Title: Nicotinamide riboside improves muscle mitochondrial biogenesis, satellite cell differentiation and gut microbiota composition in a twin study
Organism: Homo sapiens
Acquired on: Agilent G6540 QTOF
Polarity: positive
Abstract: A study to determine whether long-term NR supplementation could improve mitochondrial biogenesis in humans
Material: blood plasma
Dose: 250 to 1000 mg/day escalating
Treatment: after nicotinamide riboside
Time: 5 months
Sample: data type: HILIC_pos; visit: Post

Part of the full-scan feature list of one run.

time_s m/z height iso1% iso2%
491 323.931 1.1e3 - -
491 212.143 5.7e2 - -
491 644.493 3.9e2 - -
491 166.121 3.7e2 - -
492 218.980 1.0e3 - -
492 229.200 6.7e2 - -
492 114.065 6.1e2 - -
492 237.233 4.9e2 - -
492 167.153 4.0e2 - -
492 126.110 4.0e2 - -
493 308.296 5.9e2 - -
493 145.075 4.5e2 - -
493 152.947 7.9e2 - -
494 225.133 6.0e2 - -
494 708.511 4.4e2 - -
495 239.150 4.0e2 - -
495 166.124 3.8e2 - -
495 235.001 1.6e3 - -
495 439.382 6.7e2 - -
495 540.447 6.0e2 - -
495 244.190 5.8e2 - -
495 225.130 5.3e2 - -
495 157.133 4.2e2 - -
496 311.313 4.9e2 - -
496 395.356 4.7e2 - -
496 350.893 4.6e2 - -
496 380.336 7.7e2 - -
496 565.570 4.4e2 - -
496 312.324 4.1e2 - -
497 211.001 4.3e2 - -
497 203.063 4.2e2 - -
497 137.069 4.2e2 - -
498 193.974 8.2e2 - -
498 226.181 7.1e2 - -
498 340.348 4.1e2 - -
498 377.324 4.1e2 - -
498 708.504 4.0e2 - -
498 111.055 4.6e2 - -
498 469.391 3.8e2 - -
499 157.170 6.2e2 - -
